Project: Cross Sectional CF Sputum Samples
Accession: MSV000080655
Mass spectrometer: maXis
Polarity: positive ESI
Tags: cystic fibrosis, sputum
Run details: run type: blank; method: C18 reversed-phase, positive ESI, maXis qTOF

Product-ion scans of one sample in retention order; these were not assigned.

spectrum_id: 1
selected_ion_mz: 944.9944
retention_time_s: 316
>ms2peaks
163.0404 [999]
181.0614 [944]
191.0919 [890]
225.1079 [780]
245.1185 [725]
279.1542 [794]
321.8811 [835]
331.1813 [739]
371.1105 [766]
382.1051 [630]
412.2290 [602]
535.9699 [616]
569.0346 [753]
574.2723 [753]
579.2039 [848]
668.9732 [616]
678.9074 [794]
692.7971 [630]
695.6097 [999]
825.0343 [780]
831.1667 [630]
944.9863 [944]

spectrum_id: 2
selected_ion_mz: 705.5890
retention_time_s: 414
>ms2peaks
53.9803 [103]
93.0297 [103]
124.9816 [98]
126.9877 [90]
129.9193 [94]
183.1245 [90]
184.0616 [999]
185.0613 [86]
266.9838 [137]
305.2392 [86]
339.2809 [86]
340.2843 [101]
364.2494 [88]
401.8338 [101]
402.9065 [121]
471.1078 [101]
507.2384 [90]
564.5106 [103]
573.9821 [100]
614.8724 [90]
668.3721 [129]
705.5915 [92]

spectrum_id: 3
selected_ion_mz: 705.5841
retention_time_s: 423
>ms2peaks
97.0831 [98]
134.9851 [97]
135.1006 [97]
145.1051 [94]
167.0336 [90]
184.0614 [999]
194.0219 [90]
290.9009 [92]
313.2661 [80]
314.7739 [72]
322.8633 [108]
339.2934 [178]
364.2498 [139]
365.0090 [81]
365.2601 [84]
473.9648 [108]
499.2209 [85]
529.0942 [71]
531.8368 [72]
567.0267 [75]
703.5703 [88]
705.5894 [216]

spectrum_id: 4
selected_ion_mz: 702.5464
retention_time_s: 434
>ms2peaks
95.0680 [85]
121.0872 [103]
132.9669 [113]
136.1077 [95]
162.0698 [83]
184.0626 [999]
185.0663 [142]
234.8212 [95]
238.2088 [87]
266.2505 [82]
279.2628 [82]
328.9967 [106]
337.1051 [83]
337.2698 [287]
338.2679 [196]
339.0785 [113]
339.2765 [140]
350.1944 [82]
364.2552 [114]
394.0586 [82]
402.8391 [93]
561.5159 [155]

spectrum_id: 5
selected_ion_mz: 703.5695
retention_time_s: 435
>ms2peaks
86.0767 [78]
95.0660 [70]
124.9863 [80]
133.0953 [66]
142.0131 [66]
154.9936 [68]
158.0105 [72]
184.0622 [999]
185.0607 [80]
209.8189 [80]
221.2147 [89]
262.2592 [63]
279.2608 [65]
337.2702 [139]
338.0947 [64]
338.2695 [82]
339.2828 [193]
339.3277 [75]
349.8148 [63]
364.2531 [100]
398.2238 [75]
490.9625 [75]

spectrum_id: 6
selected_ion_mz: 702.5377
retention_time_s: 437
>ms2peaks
85.0797 [106]
95.0000 [89]
104.0932 [128]
134.9910 [103]
160.0261 [93]
177.0949 [90]
184.0620 [999]
184.0946 [118]
185.0559 [106]
186.0660 [89]
265.2417 [101]
308.2894 [90]
326.2474 [92]
329.9960 [95]
332.9676 [98]
337.2688 [176]
339.2872 [132]
340.3538 [110]
364.2470 [121]
484.2287 [114]
612.2235 [101]
638.2437 [92]

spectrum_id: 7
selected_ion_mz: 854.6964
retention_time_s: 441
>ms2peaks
95.0717 [130]
140.0534 [130]
146.9669 [134]
184.0610 [999]
184.0871 [147]
185.0680 [132]
218.8996 [162]
292.0987 [125]
347.9284 [132]
354.2345 [145]
358.0348 [110]
366.1412 [123]
500.7850 [108]
576.4995 [119]
614.8379 [110]
717.8740 [114]
744.2855 [114]
782.5659 [196]
794.4949 [142]
809.0175 [190]
809.8483 [127]
851.6891 [194]

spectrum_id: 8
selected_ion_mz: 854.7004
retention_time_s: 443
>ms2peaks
87.0794 [116]
120.9472 [93]
184.0135 [111]
184.0620 [999]
185.0639 [96]
203.0976 [113]
218.0681 [93]
239.1085 [106]
276.0674 [102]
327.1996 [113]
545.8365 [106]
551.9797 [118]
565.1863 [89]
600.1979 [89]
601.5282 [111]
622.1203 [86]
625.9838 [87]
630.7577 [93]
685.1483 [96]
717.3364 [89]
784.5861 [89]
811.0145 [118]

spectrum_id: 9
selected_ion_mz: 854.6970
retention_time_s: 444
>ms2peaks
74.8883 [102]
104.0913 [127]
134.9943 [129]
184.0618 [999]
185.0650 [133]
247.0149 [113]
286.9844 [104]
301.9731 [108]
375.9135 [156]
438.9822 [111]
546.3199 [106]
632.1968 [108]
681.2620 [108]
704.9692 [111]
721.9390 [124]
728.8672 [118]
733.5115 [124]
749.5199 [108]
784.5477 [108]
792.5582 [106]
797.5244 [106]
854.6853 [165]

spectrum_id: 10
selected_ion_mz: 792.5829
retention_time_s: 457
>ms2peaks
67.9502 [153]
97.0851 [145]
146.9697 [123]
163.9941 [119]
184.0613 [999]
188.2122 [127]
238.0679 [115]
265.2428 [119]
276.0051 [125]
329.8486 [103]
354.8399 [109]
362.8969 [113]
364.9903 [147]
457.7045 [105]
499.9368 [123]
504.3692 [117]
605.5515 [344]
606.5510 [161]
622.7512 [113]
733.5141 [121]
734.5226 [111]
789.5444 [149]

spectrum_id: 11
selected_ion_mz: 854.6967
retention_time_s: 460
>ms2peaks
86.0823 [81]
134.9897 [68]
146.9719 [63]
184.0608 [999]
184.0908 [64]
185.0653 [134]
207.9485 [80]
232.9454 [63]
280.9012 [73]
284.1893 [66]
318.9743 [63]
373.2664 [66]
464.7312 [62]
525.0552 [85]
542.4842 [75]
548.8273 [61]
597.7560 [63]
664.2267 [71]
666.7139 [64]
781.0826 [67]
791.5792 [63]
854.7040 [85]

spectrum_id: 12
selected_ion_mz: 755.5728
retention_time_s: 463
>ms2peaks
132.0720 [73]
134.9889 [117]
163.9990 [80]
184.0616 [999]
272.1967 [76]
274.0793 [99]
294.3116 [77]
334.1332 [93]
335.2533 [79]
389.2971 [73]
408.3036 [86]
420.3088 [83]
420.8347 [92]
430.9349 [74]
449.3428 [80]
513.0443 [89]
548.8272 [89]
553.8813 [80]
571.4611 [86]
613.5339 [76]
632.0967 [86]
752.5306 [80]

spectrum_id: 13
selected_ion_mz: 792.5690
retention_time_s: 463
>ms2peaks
63.9171 [117]
98.0414 [95]
134.0075 [109]
146.9699 [97]
184.0613 [999]
184.0932 [104]
185.0686 [111]
186.0671 [233]
203.1119 [111]
267.1757 [102]
304.9617 [102]
352.2831 [139]
374.7426 [97]
445.1136 [106]
603.5250 [118]
604.5323 [115]
605.5391 [101]
615.9875 [99]
653.5366 [101]
731.5314 [109]
733.4810 [104]
734.5311 [162]

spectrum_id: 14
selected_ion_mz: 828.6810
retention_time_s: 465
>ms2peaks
146.9750 [96]
149.1589 [75]
184.0620 [999]
185.0650 [163]
186.0663 [85]
191.0181 [78]
270.9749 [79]
287.9958 [74]
303.1593 [74]
328.9608 [93]
333.1893 [86]
341.7861 [84]
368.9316 [78]
446.9402 [77]
451.2373 [89]
472.3607 [89]
503.3337 [92]
552.9943 [95]
562.9822 [78]
564.4312 [91]
771.5675 [82]
825.5615 [79]

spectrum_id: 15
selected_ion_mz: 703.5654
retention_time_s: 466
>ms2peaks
104.0886 [40]
119.0720 [32]
123.0467 [34]
124.9848 [76]
133.0702 [33]
149.1174 [45]
149.1784 [37]
181.9940 [47]
184.0627 [999]
185.0670 [56]
219.1000 [31]
253.9811 [37]
265.2444 [44]
279.2593 [47]
331.2834 [37]
337.2660 [117]
338.2696 [63]
339.2830 [140]
339.3464 [40]
364.2545 [43]
365.9251 [34]
438.8618 [35]

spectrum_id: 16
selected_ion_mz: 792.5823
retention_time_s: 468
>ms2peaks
53.0638 [103]
86.0768 [144]
121.0807 [84]
141.1143 [80]
147.0925 [98]
177.1003 [84]
184.0609 [999]
184.0976 [80]
277.1719 [75]
328.1715 [77]
367.2304 [75]
429.0718 [82]
448.8543 [85]
479.3334 [82]
523.9443 [79]
603.5300 [162]
604.5358 [118]
605.5436 [141]
606.5474 [124]
718.3542 [82]
733.5106 [118]
734.5264 [75]

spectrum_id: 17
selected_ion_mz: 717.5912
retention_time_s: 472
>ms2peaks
124.9817 [107]
184.0624 [999]
185.0633 [196]
244.8575 [109]
264.2592 [116]
273.0666 [136]
299.0060 [113]
303.0241 [127]
322.0493 [102]
343.2122 [140]
360.9412 [118]
370.9617 [109]
372.7212 [138]
413.2231 [111]
441.2426 [142]
462.3044 [102]
523.3029 [113]
534.1406 [142]
536.6244 [154]
540.6891 [107]
575.5315 [129]
596.8328 [142]

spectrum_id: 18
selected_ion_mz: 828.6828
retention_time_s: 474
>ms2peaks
86.0751 [58]
92.0734 [61]
124.9811 [59]
183.8814 [54]
183.9595 [58]
184.0297 [56]
184.0622 [999]
185.0648 [125]
205.0744 [54]
267.9560 [65]
293.1395 [78]
344.0165 [67]
345.9439 [53]
348.0361 [62]
465.2582 [67]
497.8180 [61]
498.1330 [56]
498.1729 [60]
621.4809 [56]
643.5682 [65]
771.5059 [59]
828.6937 [122]

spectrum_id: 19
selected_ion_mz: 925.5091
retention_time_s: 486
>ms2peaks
146.9768 [46]
173.0730 [62]
198.8479 [63]
199.1059 [45]
261.8475 [52]
292.9662 [50]
338.2779 [67]
366.9525 [51]
508.9016 [45]
611.8751 [53]
626.5218 [46]
638.4429 [52]
670.4819 [46]
681.4847 [49]
754.4191 [47]
782.5659 [73]
825.5271 [57]
918.6224 [53]
922.0121 [999]
922.8301 [50]
923.0102 [278]
924.0076 [205]

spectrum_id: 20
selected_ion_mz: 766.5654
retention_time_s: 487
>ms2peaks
100.0797 [116]
102.8676 [116]
145.0979 [105]
148.0270 [121]
184.0625 [999]
185.0634 [149]
186.0688 [180]
196.8595 [114]
201.9180 [114]
204.0763 [129]
211.2295 [116]
279.2542 [110]
378.2991 [107]
379.2703 [131]
435.3327 [121]
440.0323 [103]
449.8865 [120]
550.1738 [118]
600.9142 [112]
605.5616 [123]
707.5067 [184]
727.5634 [156]

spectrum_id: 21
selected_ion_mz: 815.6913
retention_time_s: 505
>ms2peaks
129.0550 [85]
133.0700 [85]
146.9693 [74]
157.0895 [71]
167.0169 [76]
184.0624 [999]
185.0612 [73]
186.0741 [76]
205.0685 [82]
207.9922 [93]
264.2751 [82]
274.0824 [124]
316.8543 [71]
372.2336 [70]
484.8936 [84]
548.3471 [106]
605.5618 [90]
627.5276 [91]
629.5348 [101]
636.6423 [75]
661.2833 [79]
756.5452 [119]

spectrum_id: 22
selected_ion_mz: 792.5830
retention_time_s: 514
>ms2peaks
86.0767 [75]
122.9540 [74]
128.0475 [85]
163.9926 [76]
184.0619 [999]
186.0674 [126]
266.2503 [122]
339.2802 [101]
342.2122 [89]
457.2191 [80]
471.1858 [91]
587.5330 [94]
601.5115 [80]
603.0798 [98]
603.5399 [86]
605.5425 [137]
606.5622 [106]
717.6988 [80]
723.5458 [82]
733.5226 [97]
788.6069 [79]
792.5729 [143]

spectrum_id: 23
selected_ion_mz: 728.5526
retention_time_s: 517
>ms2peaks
95.0698 [78]
107.0697 [137]
121.0827 [79]
141.1142 [87]
146.9673 [102]
151.0953 [73]
153.1157 [93]
184.0620 [999]
195.1643 [75]
216.0967 [81]
337.2666 [417]
338.2668 [250]
338.3139 [74]
339.2851 [172]
340.2878 [148]
545.4460 [122]
585.5151 [221]
586.5229 [115]
589.5696 [82]
668.4969 [81]
669.4414 [116]
670.4531 [94]

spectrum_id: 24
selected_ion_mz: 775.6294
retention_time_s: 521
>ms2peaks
124.9883 [54]
135.0936 [75]
163.9980 [60]
172.1090 [62]
183.9082 [57]
184.0618 [999]
185.0645 [103]
186.0606 [106]
198.8588 [57]
305.2114 [57]
339.2799 [64]
344.7578 [55]
361.2620 [61]
385.2738 [52]
392.2820 [78]
485.1958 [53]
512.7603 [51]
573.4916 [52]
600.4948 [66]
601.5201 [57]
625.6206 [58]
773.6212 [55]

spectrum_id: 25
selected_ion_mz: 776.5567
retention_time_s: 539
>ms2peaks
86.0749 [93]
98.0454 [101]
123.0686 [104]
125.1151 [95]
147.1069 [96]
184.0616 [999]
185.0658 [162]
302.0455 [111]
309.3201 [104]
386.2693 [143]
387.2812 [153]
392.2858 [108]
446.7213 [99]
483.2539 [101]
507.4850 [101]
586.8077 [95]
591.5702 [104]
639.5677 [117]
721.4577 [154]
723.5421 [105]
733.5153 [139]
774.5330 [130]

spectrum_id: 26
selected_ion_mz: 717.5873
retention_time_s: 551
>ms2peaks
91.9628 [90]
97.0831 [82]
104.0953 [115]
113.0430 [86]
134.9897 [115]
184.0620 [999]
184.0999 [151]
185.0614 [307]
218.9086 [121]
273.1586 [76]
298.9957 [82]
300.7928 [76]
324.1003 [96]
339.2845 [112]
363.1768 [84]
378.2683 [76]
435.2790 [107]
452.3145 [101]
492.4395 [84]
518.2900 [76]
578.3535 [82]
589.3966 [79]

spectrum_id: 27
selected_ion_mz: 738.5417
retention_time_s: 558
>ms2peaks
169.0737 [127]
184.0620 [999]
185.0667 [226]
186.0689 [148]
199.0244 [107]
293.2826 [160]
341.1834 [125]
361.2702 [255]
377.8702 [130]
399.2045 [115]
420.6799 [105]
437.1266 [123]
459.1853 [121]
468.6865 [113]
518.2357 [111]
575.5459 [125]
577.5316 [132]
601.5073 [173]
680.4980 [146]
683.4763 [119]
685.2632 [123]
709.3887 [109]

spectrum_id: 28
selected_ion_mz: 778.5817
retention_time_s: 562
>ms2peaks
83.0690 [123]
93.0511 [144]
124.9841 [142]
146.9690 [240]
184.0626 [999]
184.1164 [127]
185.0624 [251]
214.1553 [137]
221.1798 [148]
291.2033 [144]
385.2632 [457]
386.2729 [165]
387.2946 [183]
389.2955 [144]
592.5776 [133]
599.4987 [200]
637.5575 [157]
639.5518 [138]
721.4626 [157]
721.5335 [157]
723.4872 [150]
733.5344 [131]

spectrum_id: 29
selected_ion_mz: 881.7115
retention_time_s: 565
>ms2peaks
76.0994 [93]
122.8681 [120]
184.0628 [999]
185.0669 [107]
283.0141 [133]
305.9781 [165]
306.9683 [248]
317.1167 [107]
537.1083 [112]
599.5072 [90]
603.5349 [103]
615.2086 [113]
640.5818 [105]
656.6355 [102]
698.9180 [110]
740.5438 [102]
746.4965 [92]
782.5567 [103]
809.6707 [92]
823.6319 [105]
861.5406 [98]
878.6927 [236]

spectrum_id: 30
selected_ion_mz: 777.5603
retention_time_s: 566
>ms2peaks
109.0831 [188]
131.0209 [82]
134.0047 [90]
139.1000 [97]
146.9662 [277]
184.0633 [999]
243.2024 [83]
247.2370 [100]
381.3370 [82]
385.2655 [312]
386.2697 [175]
387.2798 [202]
389.3176 [106]
392.2935 [155]
397.1500 [92]
495.8823 [90]
571.4570 [96]
599.2008 [83]
723.4890 [109]
735.5020 [102]
774.6519 [137]
777.5622 [153]

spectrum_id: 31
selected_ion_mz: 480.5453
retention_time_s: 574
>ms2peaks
134.0742 [85]
137.1162 [90]
158.9516 [77]
177.0607 [107]
184.8776 [139]
213.1147 [71]
225.0277 [93]
226.0368 [71]
226.9374 [63]
242.8365 [102]
256.2926 [73]
262.2046 [86]
284.8130 [91]
314.6892 [76]
331.0552 [71]
337.0983 [157]
339.3206 [66]
369.1452 [88]
432.2855 [102]
462.2062 [80]
477.1857 [83]
480.5487 [999]

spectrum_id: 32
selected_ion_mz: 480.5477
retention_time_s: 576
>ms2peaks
144.0223 [144]
149.0211 [166]
160.0238 [135]
184.0083 [141]
184.8804 [301]
199.1367 [144]
204.0538 [129]
217.0684 [177]
218.9184 [160]
227.1142 [124]
231.0529 [175]
243.2798 [127]
256.2482 [172]
256.2928 [194]
338.0951 [144]
380.1460 [186]
408.2437 [152]
422.3167 [129]
428.2611 [155]
436.4828 [129]
478.4896 [132]
480.5458 [999]

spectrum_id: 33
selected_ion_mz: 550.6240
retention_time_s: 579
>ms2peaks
172.0309 [169]
177.0976 [141]
188.9928 [117]
207.0950 [136]
218.9086 [155]
221.1231 [148]
222.0405 [148]
228.2149 [129]
244.8450 [129]
282.8101 [164]
298.3360 [145]
302.8130 [117]
313.9842 [108]
337.1013 [185]
355.0622 [108]
377.2134 [115]
384.1212 [108]
389.3362 [138]
405.2685 [113]
419.3964 [134]
448.7109 [110]
550.6230 [999]

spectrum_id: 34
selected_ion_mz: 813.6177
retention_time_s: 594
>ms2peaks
87.0795 [51]
104.0913 [54]
117.0758 [48]
146.9683 [86]
147.9788 [49]
182.8774 [47]
184.0619 [999]
185.0660 [118]
207.9887 [155]
242.0257 [47]
322.8170 [49]
335.8836 [53]
526.3043 [49]
573.4926 [48]
583.4997 [48]
604.5311 [53]
626.5186 [62]
627.5142 [71]
756.5659 [91]
757.5557 [55]
758.5672 [62]
813.6165 [57]

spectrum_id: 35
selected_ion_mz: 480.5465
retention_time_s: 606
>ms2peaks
111.0982 [116]
116.0861 [111]
121.0894 [147]
133.0770 [97]
167.0325 [86]
168.0232 [200]
184.8776 [213]
203.0440 [111]
212.2333 [116]
214.2393 [106]
228.2285 [177]
228.2600 [96]
243.2797 [168]
256.2615 [109]
268.2980 [86]
270.3043 [112]
286.3483 [99]
337.0914 [132]
364.1701 [97]
380.3901 [97]
411.1890 [117]
480.5494 [999]

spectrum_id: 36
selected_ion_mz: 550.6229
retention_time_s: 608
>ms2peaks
80.9262 [126]
99.0617 [139]
109.0891 [139]
112.0704 [173]
134.0060 [184]
177.0974 [176]
194.0132 [126]
216.9185 [152]
228.9389 [126]
233.0147 [173]
282.2751 [150]
284.2927 [139]
298.3596 [139]
299.3425 [225]
303.2209 [134]
337.1008 [129]
351.1766 [129]
383.3262 [134]
384.3233 [142]
449.2157 [139]
547.2999 [173]
550.6191 [999]

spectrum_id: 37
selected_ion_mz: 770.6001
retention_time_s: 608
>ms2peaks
124.9859 [137]
146.9676 [200]
147.0994 [87]
162.0012 [107]
163.9933 [202]
184.0617 [999]
185.0612 [144]
187.1358 [83]
224.0502 [93]
230.1347 [87]
279.0512 [100]
308.2926 [104]
341.2944 [90]
362.2599 [85]
421.2624 [83]
503.2879 [85]
605.5334 [103]
627.5266 [171]
628.5460 [198]
708.4933 [115]
712.5270 [91]
767.5638 [111]

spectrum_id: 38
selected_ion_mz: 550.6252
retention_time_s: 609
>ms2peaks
117.0348 [116]
184.8818 [101]
200.1590 [118]
216.9071 [94]
228.2179 [122]
229.1017 [146]
255.1481 [129]
268.2979 [109]
282.2710 [217]
294.3081 [118]
296.2635 [114]
298.2604 [111]
298.3441 [126]
299.1228 [101]
308.3488 [131]
311.0847 [96]
314.9606 [94]
315.1159 [105]
337.1305 [131]
429.1086 [111]
547.9752 [105]
550.6248 [999]

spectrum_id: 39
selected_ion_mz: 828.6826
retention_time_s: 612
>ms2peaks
54.9622 [126]
82.0355 [122]
115.0942 [120]
146.9742 [134]
147.0007 [118]
184.0629 [999]
185.0667 [239]
225.9500 [110]
229.0325 [130]
286.0252 [118]
307.2571 [120]
323.2834 [104]
403.8249 [108]
478.3195 [106]
509.4662 [106]
519.3039 [108]
551.4941 [136]
592.3777 [104]
626.6605 [114]
687.6169 [124]
758.5510 [132]
773.5038 [106]

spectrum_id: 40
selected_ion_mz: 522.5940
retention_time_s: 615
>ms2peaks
161.0541 [65]
214.1173 [85]
216.9103 [94]
224.9653 [94]
225.9581 [68]
227.1143 [71]
235.9591 [76]
249.1404 [71]
254.2759 [81]
258.2603 [71]
268.2820 [79]
270.2719 [70]
271.3155 [76]
275.0745 [72]
318.8717 [90]
337.1163 [75]
348.1665 [76]
381.3215 [151]
389.2818 [67]
450.3089 [70]
480.5114 [68]
522.5943 [999]

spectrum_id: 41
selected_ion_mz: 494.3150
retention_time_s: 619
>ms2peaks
83.0055 [179]
87.9575 [166]
107.9501 [179]
123.0775 [269]
165.1519 [209]
176.0516 [166]
182.8854 [170]
193.9749 [203]
207.8798 [166]
233.0170 [260]
253.0329 [166]
275.0083 [173]
295.2128 [182]
301.9800 [203]
327.1079 [182]
328.1104 [194]
365.1611 [999]
366.1695 [279]
383.1783 [170]
384.1759 [173]
421.2233 [439]
477.2826 [185]

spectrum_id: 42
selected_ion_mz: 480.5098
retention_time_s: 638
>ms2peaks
80.9317 [114]
84.0650 [101]
90.9608 [92]
91.9076 [102]
95.0622 [92]
103.9859 [90]
121.0873 [109]
124.0722 [116]
132.0539 [90]
166.1141 [94]
216.9118 [205]
229.0779 [107]
247.0776 [116]
252.8609 [92]
254.2737 [106]
296.2523 [94]
296.9199 [97]
298.1681 [126]
329.3649 [102]
330.1302 [97]
469.5265 [116]
480.5092 [999]

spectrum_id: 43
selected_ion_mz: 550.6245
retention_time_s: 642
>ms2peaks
90.9588 [150]
98.0534 [128]
111.1025 [167]
198.8564 [128]
216.9099 [141]
226.9420 [245]
253.0917 [145]
266.8837 [124]
270.1282 [147]
285.2819 [124]
290.9318 [128]
302.0045 [119]
337.0908 [117]
357.3288 [119]
374.8201 [126]
380.2587 [124]
396.9005 [130]
413.2074 [139]
449.0106 [128]
485.1005 [119]
539.3593 [134]
550.6181 [999]

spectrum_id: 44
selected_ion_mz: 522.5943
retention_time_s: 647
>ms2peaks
90.9571 [58]
119.9938 [64]
162.9893 [73]
177.1165 [62]
182.8776 [59]
184.8806 [69]
195.9600 [63]
208.8857 [61]
215.1019 [57]
216.9148 [63]
232.9700 [57]
253.9180 [60]
254.2761 [100]
268.2985 [102]
270.3092 [102]
270.8673 [58]
282.3087 [58]
309.8839 [57]
381.3233 [63]
483.2593 [66]
520.5926 [73]
522.5923 [999]

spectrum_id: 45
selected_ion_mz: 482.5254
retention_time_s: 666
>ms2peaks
80.9270 [133]
95.0660 [154]
128.0566 [135]
140.8829 [138]
147.0515 [133]
177.0606 [142]
183.2350 [156]
185.8737 [161]
216.9148 [216]
227.0183 [152]
248.9653 [133]
253.1041 [138]
258.2794 [163]
272.9977 [140]
337.1014 [211]
337.1780 [142]
340.1450 [135]
366.8152 [140]
464.5186 [214]
480.5126 [411]
480.5470 [333]
482.5259 [999]

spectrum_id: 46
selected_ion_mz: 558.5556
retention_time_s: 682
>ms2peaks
54.9726 [359]
107.9460 [359]
134.9874 [424]
138.0911 [405]
158.9532 [712]
166.0857 [418]
184.8776 [692]
213.0015 [359]
218.9099 [457]
219.0939 [398]
226.9412 [477]
227.2459 [411]
229.1559 [359]
240.1642 [366]
262.2175 [372]
263.9555 [359]
269.0507 [379]
393.2135 [411]
429.3105 [640]
439.5405 [379]
472.3949 [372]
558.5508 [999]

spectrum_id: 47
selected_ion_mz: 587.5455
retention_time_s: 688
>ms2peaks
123.0597 [121]
134.0028 [167]
148.0149 [97]
158.9490 [153]
162.9847 [134]
176.0118 [106]
181.0027 [107]
184.8802 [121]
186.8533 [134]
187.0626 [142]
216.9130 [158]
218.9196 [97]
226.9390 [107]
284.9503 [98]
316.1648 [125]
316.9394 [102]
324.7697 [97]
336.9406 [98]
436.0878 [107]
507.8028 [116]
572.3213 [114]
587.5448 [999]

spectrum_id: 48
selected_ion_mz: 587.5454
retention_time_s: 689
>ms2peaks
87.0257 [89]
90.9602 [132]
133.0770 [92]
133.9960 [87]
158.9541 [76]
167.1070 [87]
182.1145 [92]
191.0922 [98]
196.8512 [76]
199.0244 [79]
216.9145 [140]
216.9541 [90]
221.1439 [82]
226.9388 [103]
239.7392 [100]
282.3090 [81]
302.2253 [89]
358.1443 [87]
378.1485 [96]
416.9452 [92]
426.9249 [84]
587.5461 [999]

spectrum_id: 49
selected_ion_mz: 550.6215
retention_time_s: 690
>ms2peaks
83.0779 [158]
154.0570 [134]
158.9491 [145]
176.0541 [174]
183.9003 [136]
231.0512 [143]
235.0802 [143]
247.0430 [143]
254.2829 [158]
256.2536 [134]
256.8244 [136]
266.8476 [130]
301.0445 [136]
304.7882 [132]
310.3490 [143]
348.9530 [145]
492.5365 [139]
494.5681 [136]
529.7162 [139]
543.7396 [136]
548.5588 [136]
550.6263 [999]

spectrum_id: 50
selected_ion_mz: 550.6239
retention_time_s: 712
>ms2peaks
87.9594 [89]
147.0010 [203]
162.0320 [79]
162.9900 [74]
184.8778 [87]
191.0182 [66]
203.1150 [67]
204.0454 [93]
226.2463 [87]
233.0184 [63]
241.1081 [88]
247.8438 [71]
254.2742 [85]
284.2842 [83]
298.3070 [71]
298.3364 [89]
305.1294 [108]
387.1276 [75]
414.8861 [77]
548.5819 [203]
548.6369 [85]
550.6224 [999]

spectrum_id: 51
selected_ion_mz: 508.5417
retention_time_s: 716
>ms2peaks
80.9350 [95]
82.9237 [95]
87.9553 [123]
90.9794 [90]
107.9498 [106]
133.0697 [137]
134.0051 [106]
189.0606 [137]
200.1866 [118]
212.2211 [121]
226.9397 [146]
245.0552 [98]
256.0500 [95]
307.1727 [93]
324.9553 [111]
365.0230 [97]
371.1558 [90]
438.4646 [97]
446.5226 [97]
450.2227 [93]
492.5394 [130]
508.5371 [999]

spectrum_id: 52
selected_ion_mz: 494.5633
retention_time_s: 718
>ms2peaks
82.9312 [14]
85.0816 [32]
103.9895 [14]
111.1024 [16]
134.9886 [13]
137.0477 [14]
158.9551 [13]
162.9873 [12]
163.9914 [13]
242.2399 [17]
242.2755 [49]
271.3118 [24]
291.7559 [11]
365.0392 [12]
379.0418 [13]
403.6972 [14]
416.0282 [12]
418.1027 [12]
425.2177 [11]
445.1177 [12]
492.2899 [18]
494.5639 [999]

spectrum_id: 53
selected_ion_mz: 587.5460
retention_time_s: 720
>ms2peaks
80.9246 [100]
90.9588 [203]
103.9899 [139]
134.9898 [110]
147.0033 [122]
158.9540 [116]
162.0345 [137]
173.9791 [118]
183.1248 [114]
190.0083 [184]
216.9143 [354]
239.9765 [135]
245.2498 [104]
245.9445 [122]
260.9701 [124]
284.2867 [104]
314.8728 [116]
314.9469 [122]
323.0706 [128]
423.2283 [135]
438.9908 [114]
587.5453 [999]

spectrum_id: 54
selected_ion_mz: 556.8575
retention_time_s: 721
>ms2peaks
107.9481 [571]
132.9716 [601]
167.0352 [703]
197.0290 [612]
206.8893 [642]
216.9100 [612]
226.9433 [928]
227.2271 [703]
233.0141 [581]
266.8478 [734]
284.7997 [581]
303.1455 [724]
304.9758 [601]
327.2001 [662]
352.8914 [918]
412.0806 [999]
438.8159 [632]
473.2166 [918]
480.6925 [622]
481.5297 [662]
508.5385 [866]
554.5912 [724]

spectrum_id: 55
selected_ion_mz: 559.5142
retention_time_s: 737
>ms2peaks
90.9571 [121]
104.9856 [114]
153.0541 [114]
158.9501 [259]
168.9933 [136]
184.8719 [108]
190.0147 [108]
206.1517 [108]
208.8695 [117]
214.1110 [123]
216.9128 [194]
226.9404 [429]
226.9820 [125]
235.8914 [119]
296.1011 [127]
327.0232 [127]
353.1353 [112]
388.2070 [114]
458.1628 [134]
549.2924 [119]
557.4995 [145]
559.5120 [999]

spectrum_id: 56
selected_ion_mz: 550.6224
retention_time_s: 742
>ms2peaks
82.9249 [117]
86.0840 [167]
90.9567 [136]
151.1123 [106]
168.0203 [130]
213.0447 [104]
216.0644 [121]
216.9118 [186]
233.0147 [128]
240.2562 [100]
242.2695 [100]
256.2827 [112]
299.3493 [117]
345.0086 [128]
346.0322 [132]
347.2499 [119]
441.0081 [108]
505.9986 [100]
508.5405 [523]
509.5408 [188]
548.5714 [205]
550.6254 [999]

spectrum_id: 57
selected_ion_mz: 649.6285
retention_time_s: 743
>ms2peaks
90.9606 [93]
101.0525 [98]
134.0037 [84]
173.0857 [107]
195.9565 [95]
197.0712 [96]
223.9402 [95]
226.9424 [104]
264.2607 [999]
265.2585 [259]
266.2565 [165]
267.2728 [90]
282.2726 [384]
285.1716 [86]
286.9772 [99]
312.9525 [92]
317.8670 [90]
337.0956 [105]
462.1242 [86]
480.9006 [89]
630.6080 [119]
631.6219 [95]

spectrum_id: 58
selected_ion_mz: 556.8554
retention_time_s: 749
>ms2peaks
80.9281 [427]
103.9898 [328]
126.9789 [305]
142.9981 [300]
148.9646 [294]
162.0377 [488]
162.9873 [300]
175.0268 [311]
176.0515 [383]
213.0014 [355]
216.9111 [688]
216.9350 [366]
226.9410 [444]
283.3130 [322]
296.8887 [322]
308.3000 [394]
331.8948 [311]
357.1291 [339]
464.5219 [455]
470.4180 [405]
508.5495 [999]
509.5552 [300]

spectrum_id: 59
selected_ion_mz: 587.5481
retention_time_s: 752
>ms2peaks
144.0631 [124]
158.9537 [152]
190.0132 [120]
200.9422 [139]
212.1179 [118]
216.9181 [186]
217.0775 [137]
220.9463 [135]
232.7486 [165]
233.0065 [143]
243.1841 [137]
243.9349 [105]
288.0805 [113]
298.8931 [105]
333.0809 [126]
439.0122 [128]
443.2375 [148]
536.5932 [107]
536.7590 [118]
561.5876 [135]
585.5322 [122]
587.5449 [999]

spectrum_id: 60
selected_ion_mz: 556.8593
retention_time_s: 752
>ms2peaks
89.0406 [482]
90.9741 [407]
147.0013 [558]
147.9983 [469]
176.0545 [427]
176.9605 [413]
184.0031 [413]
190.0112 [400]
193.9890 [407]
216.9117 [999]
226.9432 [648]
227.9452 [427]
267.1502 [393]
295.0732 [462]
295.8968 [420]
343.2287 [420]
344.3224 [434]
355.0629 [434]
377.1563 [407]
385.8383 [448]
508.5359 [675]
510.4282 [413]

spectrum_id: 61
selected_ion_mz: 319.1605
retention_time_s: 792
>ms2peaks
96.0281 [82]
107.0452 [90]
108.0308 [95]
122.0540 [82]
123.0511 [90]
124.0743 [79]
147.0419 [80]
160.0691 [99]
189.1077 [84]
212.0966 [295]
213.1035 [551]
215.0801 [92]
236.0957 [152]
237.1031 [217]
238.1023 [258]
261.1014 [87]
263.1134 [94]
278.1331 [119]
278.1791 [105]
302.1289 [188]
312.0641 [94]
319.1604 [999]

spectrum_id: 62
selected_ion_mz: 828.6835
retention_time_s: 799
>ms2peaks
86.0767 [100]
146.9694 [122]
158.9565 [68]
184.0610 [999]
184.0953 [106]
185.0647 [149]
186.0878 [68]
204.0791 [76]
207.9799 [86]
226.9403 [174]
282.2720 [73]
295.8585 [84]
337.2655 [110]
341.3080 [70]
342.3151 [85]
358.0312 [68]
432.8476 [74]
441.0753 [82]
486.8570 [70]
757.5427 [72]
812.6401 [70]
825.0637 [69]

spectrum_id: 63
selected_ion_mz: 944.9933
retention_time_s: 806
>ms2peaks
81.0497 [404]
90.9616 [373]
176.0566 [381]
184.1564 [627]
220.9279 [373]
281.8979 [420]
294.8641 [650]
306.8773 [373]
360.1595 [389]
360.9447 [460]
433.2404 [500]
617.6953 [436]
665.2101 [357]
690.3770 [420]
706.5423 [357]
715.6600 [373]
768.6590 [428]
777.4415 [396]
784.5803 [428]
793.8395 [396]
898.9175 [508]
944.9971 [999]
